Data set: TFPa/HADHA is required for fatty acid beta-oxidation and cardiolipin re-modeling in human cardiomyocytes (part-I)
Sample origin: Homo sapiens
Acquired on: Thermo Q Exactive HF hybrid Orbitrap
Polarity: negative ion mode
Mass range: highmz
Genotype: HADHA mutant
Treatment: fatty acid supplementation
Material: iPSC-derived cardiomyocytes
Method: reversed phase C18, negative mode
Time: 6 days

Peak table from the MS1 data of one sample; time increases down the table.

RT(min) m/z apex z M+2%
5.58 1492.074 4.6e5 1 -
5.58 1555.142 4.4e5 - -
5.58 1281.801 2.5e5 1 26
5.58 1460.071 2.2e5 1 -
5.59 1330.066 6.6e5 1 39
5.59 1556.059 3.8e5 1 60
5.59 1306.065 2.1e5 1 36
5.61 1510.086 4.5e6 1 47
5.61 1486.084 1.4e6 - -
5.61 1560.100 9.4e5 1 50
5.61 1488.091 5.9e5 - -
5.61 1484.103 4.1e5 1 -
5.61 1532.066 3.4e5 - -
5.61 1586.128 1.4e5 - -
5.63 1487.089 1.2e6 - -
5.63 1533.070 3.2e5 - -
5.63 1460.105 3.4e5 1 -
5.63 1508.066 2.2e5 1 -
5.63 1489.095 2.1e5 1 15
5.66 1518.089 5.2e5 1 -
5.66 1512.125 2.3e5 - -
5.66 1516.064 1.8e5 1 -
5.66 1544.104 1.5e5 1 -
5.67 1488.128 1.7e5 - -
5.68 1494.095 1.4e6 1 48
5.68 1526.090 5.0e5 1 -
5.68 1524.071 1.8e5 1 -
5.69 1502.095 2.2e6 1 47
5.69 1476.080 2.2e6 - -
5.69 1468.079 6.6e5 1 -
5.69 1520.117 4.5e5 - -
5.69 1479.090 3.4e5 - -
5.69 1500.072 2.8e5 1 -
5.69 1279.067 6.3e5 1 39
5.69 1311.072 2.5e5 1 -
5.69 1462.123 1.8e5 1 43
5.70 1287.072 3.5e6 1 39
5.70 1261.057 2.2e6 1 37
5.70 1477.084 2.1e6 1 -
5.70 1470.130 7.6e5 1 40
5.70 1450.065 6.4e5 1 45
5.70 1537.140 5.8e5 1 25
5.70 1505.106 3.7e5 1 16
5.70 1444.113 3.7e5 1 44
5.70 1521.131 3.5e5 - -
5.70 1544.139 2.8e5 1 -
5.70 1555.145 2.1e5 1 22
5.70 1305.079 1.6e5 1 34
5.71 1536.136 5.4e5 - -
5.73 1562.153 9.5e5 1 55
5.73 1313.086 3.4e5 1 37
5.73 1590.185 2.0e5 1 -
5.75 1529.114 5.3e5 1 21
5.75 1588.169 3.1e5 1 -
5.75 1565.165 2.0e5 - -
5.76 1522.158 3.6e5 1 45
5.76 1602.211 1.6e5 1 48
5.76 1496.144 1.1e6 1 -
5.76 1616.221 3.1e5 1 -
5.77 1498.151 5.6e5 1 11
5.77 1426.065 4.3e5 1 -
5.77 1550.208 2.2e5 1 48
5.78 1420.113 2.9e5 1 38
5.78 1289.847 1.9e5 1 30
5.79 1226.041 3.2e5 1 35
5.79 1512.138 2.8e5 1 63
5.80 1446.129 5.4e5 1 43
5.81 1263.831 1.7e6 1 32
5.81 1376.048 2.7e5 1 40
5.82 1252.057 4.9e6 1 36
5.82 1402.064 4.2e6 1 42
5.82 1424.046 5.6e5 1 -
5.82 1538.152 3.9e5 1 51
5.82 1494.087 2.9e5 1 -
5.82 1492.081 1.7e5 1 -
5.83 1470.090 1.3e6 1 38
5.83 1322.089 1.8e5 1 -
5.85 1474.061 5.4e5 1 54
5.85 1320.082 4.4e5 1 -
5.85 1302.072 5.8e6 1 38
5.85 1544.103 2.5e5 1 -
5.85 1290.072 2.3e5 1 35
5.86 1452.081 1.1e7 1 47
5.86 1278.071 5.3e5 1 34
5.86 1328.087 2.6e5 1 51
5.87 1502.096 1.3e7 1 50
5.87 1520.105 2.1e6 1 48
5.87 1428.080 1.1e6 1 40
5.87 1524.076 5.4e5 1 54
5.87 1490.095 2.3e5 1 -
5.87 1398.085 2.1e5 - -
5.88 1528.110 3.1e6 1 50
5.88 1506.111 8.0e5 - -
5.88 1482.105 2.5e5 - -
5.88 1478.096 4.8e6 1 46
5.88 1397.082 1.9e5 - -
5.90 1509.176 1.1e6 1 58
5.90 1562.150 1.1e6 1 65
5.90 1481.106 8.6e5 - -
5.90 1546.120 6.9e5 1 51
